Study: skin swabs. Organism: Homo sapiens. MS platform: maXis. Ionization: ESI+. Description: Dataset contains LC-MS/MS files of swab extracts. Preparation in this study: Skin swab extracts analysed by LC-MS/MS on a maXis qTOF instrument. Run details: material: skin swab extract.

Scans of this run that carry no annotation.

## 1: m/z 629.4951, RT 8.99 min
81.0308 15
115.1112 38
117.0939 13
173.1534 30
272.1982 11
301.7085 10
313.1961 10
445.3016 10
475.2833 9
601.4305 8
618.4274 8
627.4356 9
627.4790 8
629.4940 100

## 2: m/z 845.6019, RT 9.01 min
99.0794 5
258.1321 5
325.2257 4
333.1582 4
471.9731 5
567.5087 4
695.4610 7
743.5199 5
768.0891 4
823.0568 4
841.6364 4
842.6411 4
844.0521 4
845.5928 100

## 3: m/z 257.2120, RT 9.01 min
165.1582 14
219.1927 7
229.1440 10
257.2108 100

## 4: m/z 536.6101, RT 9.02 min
80.9468 16
225.0415 10
245.7961 6
246.8117 7
282.2808 38
283.2783 12
284.2929 8
298.3470 8
299.3053 11
408.7862 14
471.7983 9
479.3712 7
489.8055 8
536.6133 100

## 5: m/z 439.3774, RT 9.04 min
101.0686 3
123.1159 2
249.0639 6
296.9048 7
419.2005 8
437.2340 9
439.3792 100

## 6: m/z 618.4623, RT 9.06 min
101.0965 13
115.0734 11
115.1115 64
116.1159 9
117.0908 100
118.0958 11
158.1231 9
173.1525 77
174.1542 12
175.1315 68
231.1960 16
233.1749 46
291.2133 26
349.2577 17

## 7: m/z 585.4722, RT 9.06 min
117.0900 10
125.0729 6
193.1884 5
223.1467 6
228.1177 9
283.2750 6
286.2111 6
300.7303 9
582.3879 5
582.9052 8
583.4140 8
583.4485 10
583.4846 7
585.4672 100

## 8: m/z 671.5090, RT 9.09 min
287.2751 9
318.2682 10
357.2519 14
505.3875 36
640.4434 34
640.9435 59
641.4523 19
668.4503 12
668.7896 15
669.4203 13
669.4644 29
669.5178 12
669.9534 20
671.5060 100

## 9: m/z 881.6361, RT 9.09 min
118.0836 3
228.1228 3
466.2491 3
487.3367 3
589.3920 3
640.4398 4
713.5211 4
795.5294 5
809.5276 3
839.0850 3
877.6940 4
878.6620 11
879.6441 4
881.6282 100

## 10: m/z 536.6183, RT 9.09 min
98.9868 15
228.1148 21
274.8041 26
281.2965 26
282.2802 100
283.2762 20
285.3424 24
298.3495 23
318.7887 40
408.7888 35
471.8006 21
477.4020 17
489.8026 34
534.5980 19

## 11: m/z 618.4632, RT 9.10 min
99.0789 12
101.0958 10
115.1111 59
117.0907 74
118.0945 11
173.1141 8
173.1540 73
175.1317 100
176.1342 13
231.1953 19
232.1956 8
233.1730 81
291.2149 27
349.2558 13

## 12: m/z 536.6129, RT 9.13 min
228.1209 11
246.8041 9
282.2792 44
283.2824 11
284.3307 8
298.3364 7
299.3016 6
318.7930 9
381.8023 7
471.7972 10
489.8040 10
490.8040 6
512.8299 7
536.6124 100

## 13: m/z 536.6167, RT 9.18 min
228.1181 21
272.8152 7
274.7982 7
282.2794 29
284.2889 7
298.3450 7
381.8021 8
408.7932 6
426.8045 6
471.7967 9
489.8108 14
490.7984 7
494.8296 7
536.6114 100

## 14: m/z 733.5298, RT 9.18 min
211.1339 6
217.1397 6
236.1740 6
296.9115 6
419.2674 7
439.2714 6
549.3602 11
563.3808 6
575.8632 6
647.4257 6
729.5485 20
730.5602 6
731.5366 8
733.5197 100

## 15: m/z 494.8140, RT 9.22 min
98.9834 58
186.0541 20
266.1773 20
273.7871 18
292.8181 22
293.2791 18
318.7901 100
336.7917 19
407.9875 21
408.4967 18
432.8283 19
444.8045 18
465.7753 22
489.8064 62

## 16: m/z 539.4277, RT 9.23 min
101.0598 3
251.2554 2
282.2768 19
283.2783 3
284.3257 2
299.0638 4
339.2052 2
353.3891 2
491.8273 2
495.9944 2
536.6108 26
537.5393 3
537.6110 13
539.4280 100

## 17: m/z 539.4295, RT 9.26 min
211.1326 11
228.1172 28
250.2500 26
264.2659 17
282.2785 23
283.2826 13
299.2985 13
520.4617 10
522.4814 39
523.4816 16
536.6052 100
537.5540 14
537.6199 92
539.4250 81

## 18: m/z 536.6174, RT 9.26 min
201.8583 12
281.3000 11
282.2801 20
299.3032 17
299.3556 6
318.7984 20
336.7985 9
408.7802 7
426.7942 10
471.7932 15
489.8036 31
490.7993 9
534.5916 8
536.6138 100

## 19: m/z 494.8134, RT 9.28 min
121.1025 34
196.8707 32
228.8031 25
237.0020 33
254.2455 34
274.8099 31
280.2374 26
318.7941 41
363.7877 59
379.8087 27
408.8065 26
465.7800 33
489.8079 100
490.8188 36

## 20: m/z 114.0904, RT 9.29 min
114.0737 13
114.0908 100

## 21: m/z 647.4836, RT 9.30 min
99.0796 19
101.0958 10
115.0751 22
115.1104 60
117.0910 100
173.1524 98
174.1570 20
175.1349 59
176.1354 13
231.1899 16
233.1756 59
261.2088 9
291.2154 36
645.4740 15

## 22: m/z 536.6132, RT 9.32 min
137.1350 7
244.8128 8
274.7981 9
282.2754 26
283.2821 7
318.7899 8
363.7818 9
408.7870 11
415.8062 9
426.8066 12
453.7868 15
471.7945 10
489.8056 26
536.6127 100

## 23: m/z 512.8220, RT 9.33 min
140.8985 43
171.1154 40
179.0001 50
188.1295 39
190.8993 46
228.1249 92
236.2390 100
245.1079 44
246.1133 39
266.2865 38
314.9375 40
396.0075 43
471.8030 40
493.4744 62

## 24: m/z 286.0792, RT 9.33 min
80.9471 8
126.9604 8
215.8804 10
217.8778 10
228.1214 100
229.1140 11
233.9037 22
235.8907 12
244.8789 10
245.0036 5
245.8795 12
256.9201 5
261.8942 11
284.2914 13

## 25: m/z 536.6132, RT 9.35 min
228.1210 8
246.8046 8
274.8045 10
282.2784 15
282.3013 9
284.3326 7
316.7975 12
318.7888 7
319.7996 9
336.8165 10
379.7907 10
472.8016 10
489.8073 28
536.6117 100

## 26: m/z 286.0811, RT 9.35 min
80.9325 19
126.9647 19
228.1207 100
229.1224 22
232.8543 15
240.1978 28
240.8714 18
244.9203 19
245.8901 19
261.8971 61
269.2003 17
279.9016 22
284.2962 20
286.0786 20

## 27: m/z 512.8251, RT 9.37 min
124.0821 24
169.0505 24
187.0259 25
201.9880 27
228.1973 24
230.0925 44
274.7976 28
318.7900 90
363.7911 31
471.7847 27
477.0547 36
489.8085 100
507.8144 37
509.5934 34

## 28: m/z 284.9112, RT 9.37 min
111.9463 15
192.8683 14
211.1224 11
228.1208 100
229.1157 15
233.9001 12
238.8726 11
243.8767 28
244.8807 12
245.8653 11
256.9055 13
261.8997 35
263.8940 51
279.9026 22

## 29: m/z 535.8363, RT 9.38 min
274.8054 27
274.8511 37
282.2764 46
299.3471 36
318.7815 34
379.7790 40
397.7924 29
408.7810 74
428.0403 28
471.7883 66
487.8062 34
489.8067 100
512.8084 28
518.4901 37

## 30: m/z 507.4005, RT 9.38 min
211.8997 3
242.1394 4
248.8880 6
257.2449 5
284.2983 4
347.8494 5
396.1606 6
408.7816 5
422.8026 5
442.1810 5
505.3185 4
507.3989 100

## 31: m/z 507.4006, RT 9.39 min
82.9895 8
101.0671 11
117.0940 11
174.9843 10
215.1893 9
232.0476 9
239.2050 10
285.8178 10
400.9882 9
418.9963 13
427.3440 9
469.1901 9
505.3329 9
507.4008 100

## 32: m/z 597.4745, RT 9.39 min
173.0796 5
196.9901 4
207.1364 4
222.9805 4
310.3047 7
311.3167 6
319.2239 4
328.3379 7
347.2065 4
529.3967 4
575.4761 4
594.5993 10
595.4913 4
597.4719 100

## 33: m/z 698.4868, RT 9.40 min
101.0944 2
115.1122 4
173.1525 3
174.1540 2
175.1332 2
231.1948 2
289.2374 2
301.2238 2
357.2233 1
575.3788 2
696.0078 6
696.5118 7
696.8227 2
698.4874 100

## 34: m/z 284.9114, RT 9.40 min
80.9487 20
115.9619 26
126.9479 17
172.1259 19
215.8963 15
228.1214 100
232.8562 14
233.8997 26
240.8774 22
243.8755 21
261.8991 89
277.9069 14
280.9049 15
283.2687 17

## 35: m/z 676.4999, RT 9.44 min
101.0961 13
115.0753 20
115.1110 84
117.0887 77
118.0933 12
173.1528 100
175.1311 63
176.1341 16
231.1967 16
233.1830 20
291.2155 34
349.2576 12
507.3989 24
508.4084 15

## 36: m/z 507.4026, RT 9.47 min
117.9563 49
133.0884 40
265.1979 45
290.1926 36
290.9903 59
302.8733 49
315.7940 38
316.7954 44
323.2278 51
420.9973 48
469.8671 43
503.4433 54
505.3341 41
507.4013 100

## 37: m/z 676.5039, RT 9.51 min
115.1100 83
117.0915 100
159.1232 13
173.1529 94
175.1359 25
189.1463 11
228.1203 14
233.1754 40
291.2216 13
309.2283 20
349.2544 14
350.2590 15
407.2958 23
465.3434 14

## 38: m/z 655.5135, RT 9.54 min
173.1539 3
283.0286 2
291.2176 2
327.1920 2
337.2342 3
355.0619 2
388.2264 2
420.2693 2
515.0756 2
548.2755 2
638.5419 2
653.4144 3
653.5219 4
655.5111 100

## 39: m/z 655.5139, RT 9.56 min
87.0421 3
117.0766 3
128.1525 5
173.1529 3
227.2051 5
290.0798 4
339.0994 3
345.9716 3
418.7704 5
455.3344 4
505.3477 5
639.3758 4
653.4479 4
655.5110 100

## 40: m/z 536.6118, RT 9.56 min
117.0947 6
263.2396 5
274.8040 9
282.2782 16
284.3269 6
318.7956 6
337.2732 14
363.7873 8
426.8037 7
471.7946 9
489.8052 15
512.8249 9
534.5725 6
536.6127 100

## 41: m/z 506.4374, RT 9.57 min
82.9941 53
85.1004 97
113.1271 82
141.1586 26
165.1260 26
183.2114 45
190.0029 33
265.1940 100
298.3255 29
316.0595 36
447.3978 47
467.1812 29
469.3707 32
504.3919 29

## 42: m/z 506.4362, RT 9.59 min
113.1345 41
141.1638 45
183.2105 100
188.1315 30
208.0582 37
252.9288 39
253.0495 35
264.0606 32
265.1899 51
280.0800 29
339.1144 33
447.4031 37
448.4044 44
504.2929 37

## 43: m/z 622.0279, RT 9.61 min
147.1107 13
182.1113 16
228.1191 30
229.1347 13
233.1746 13
236.9160 13
282.9143 17
303.2354 13
379.2874 15
393.9704 21
434.0007 13
539.9852 13
620.4199 14
622.0289 100

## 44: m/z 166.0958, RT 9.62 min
84.0454 14
125.0827 13
166.0938 100

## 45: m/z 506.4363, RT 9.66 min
82.9926 63
85.0994 52
86.1032 46
183.2074 52
247.0624 50
251.0571 69
254.2459 100
266.1943 48
271.3118 62
306.2294 51
312.7995 44
340.1728 47
466.9926 48
467.1965 61

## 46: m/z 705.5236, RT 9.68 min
101.0939 19
115.1128 62
117.0903 56
173.1174 11
173.1540 100
174.1579 19
175.1346 59
231.1946 34
232.1803 12
233.1762 22
291.2199 20
349.2548 18
465.3413 13
622.0383 11

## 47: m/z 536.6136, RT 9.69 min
228.1169 6
282.2758 22
298.3474 7
299.2998 6
318.7900 19
380.7831 6
381.7995 8
397.8964 5
408.7869 6
426.7937 11
471.7875 7
489.8097 16
490.8114 6
536.6124 100

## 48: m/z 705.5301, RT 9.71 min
115.1097 100
117.0911 57
173.1214 19
173.1513 67
175.1360 41
186.1238 13
231.1548 16
233.1725 47
233.2044 21
234.1769 21
290.2460 13
291.2141 14
465.3484 15
541.3616 12

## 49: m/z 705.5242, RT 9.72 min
115.0746 17
115.1126 53
117.0904 100
118.0944 13
159.1440 12
173.1176 15
173.1534 63
175.1328 28
230.0939 13
231.1953 19
233.1729 41
291.2197 21
349.2579 15
705.5150 14

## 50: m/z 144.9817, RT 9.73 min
121.9676 91
123.9866 9
126.9633 9
127.9781 12
131.9583 37
133.9589 13
144.9808 100

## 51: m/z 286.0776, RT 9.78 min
194.8628 8
202.8711 14
215.8858 22
228.1212 100
229.1277 8
231.8674 9
233.8629 9
233.9017 15
234.8955 7
243.8831 19
245.1719 8
261.8975 8
263.8905 21
279.9035 9

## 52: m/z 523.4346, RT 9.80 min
125.0818 2
228.1076 2
269.3098 1
270.3144 7
271.3223 2
286.1319 2
298.3482 18
318.7758 2
361.0465 1
481.9865 2
520.6057 3
521.3766 2
521.5764 1
523.4328 100

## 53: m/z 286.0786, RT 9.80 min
80.9488 23
215.8865 23
225.1137 16
228.1220 100
230.8640 29
231.8709 18
233.9044 21
243.8807 24
243.9247 15
256.9210 22
261.9011 73
279.9067 22
281.9057 21
284.1519 17

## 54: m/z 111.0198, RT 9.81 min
91.5047 22
99.5124 100
100.5091 12
108.5156 43
108.5374 6

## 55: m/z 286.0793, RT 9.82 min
80.9493 13
85.1003 14
128.9594 13
129.0750 14
158.9563 13
192.8663 13
217.8970 29
228.1169 100
240.2283 27
243.8913 21
253.9058 18
261.8936 25
263.8885 16
279.9037 12

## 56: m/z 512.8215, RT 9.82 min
204.0802 32
226.0975 39
228.1174 100
239.9792 26
274.8127 60
354.8874 36
363.1047 49
387.0323 38
423.8062 29
428.1494 38
470.0549 35
509.5682 29
510.3306 30
511.2873 32

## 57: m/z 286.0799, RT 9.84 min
80.9472 18
97.0981 18
210.8782 16
212.9003 16
217.8666 14
220.8689 37
228.1203 100
229.1189 27
233.8986 19
243.8810 20
261.9047 17
261.9246 14
280.8964 15
286.0813 15

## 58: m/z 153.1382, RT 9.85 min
126.0746 24
153.1369 100

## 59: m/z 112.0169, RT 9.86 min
84.9984 100
86.9382 18
91.0873 7
112.0176 55

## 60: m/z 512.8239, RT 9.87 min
169.1410 22
190.9034 25
227.0694 21
228.1219 100
229.1112 26
229.1306 26
297.9619 18
308.8064 21
312.7811 28
463.8184 20
508.5862 16
509.5763 64
510.2703 18
510.5822 42

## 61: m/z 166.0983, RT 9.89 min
80.9446 26
124.0871 100
125.0666 17
125.0916 64
148.0835 21
166.1017 81

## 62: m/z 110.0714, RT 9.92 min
82.9340 8
110.0717 100

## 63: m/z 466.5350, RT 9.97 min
189.0063 5
242.2792 7
250.8573 6
289.8206 7
309.8944 6
334.8161 6
383.8017 9
399.7872 6
404.1370 7
422.2438 6
446.9520 6
462.6702 5
464.3242 6
466.5355 100

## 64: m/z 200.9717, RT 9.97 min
93.9747 16
112.9419 23
131.9740 16
137.9678 21
155.9628 18
156.9721 29
159.9465 32
173.9782 22
176.9786 33
177.9870 30
178.9698 19
178.9896 38
196.9669 38
200.9693 100

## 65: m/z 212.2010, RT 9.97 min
125.9867 28
156.9622 34
167.0114 41
171.9608 52
172.9563 17
187.9851 29
212.2049 100

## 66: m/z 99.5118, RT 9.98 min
74.9340 8
76.9304 16
78.9967 56
84.9925 8
87.0038 31
88.0034 89
89.0003 39
90.0046 11
91.0113 7
94.9423 8
97.0089 100
98.0047 52

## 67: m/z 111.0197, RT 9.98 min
78.9973 3
87.0034 12
88.0041 11
89.0008 7
90.0056 4
91.0073 6
96.0069 3
97.0099 3
98.0085 6
99.0131 12
100.0125 17
106.0124 2
109.0184 12
111.0196 100

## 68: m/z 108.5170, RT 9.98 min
78.0011 100
81.9366 60
87.0035 82
89.0066 83
90.9032 75
97.9266 27
105.0073 84

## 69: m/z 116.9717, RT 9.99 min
74.9356 21
76.9280 28
88.9242 18
97.9702 14
106.0185 23
108.9588 17
109.9639 12
116.9719 100

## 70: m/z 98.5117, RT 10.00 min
78.9994 24
83.9909 11
86.0035 10
87.0037 100
88.0020 18
89.0036 11
90.0059 10
90.9455 12
96.0067 25
97.0093 13

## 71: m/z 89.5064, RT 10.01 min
77.9968 17
87.0037 100
88.0043 15
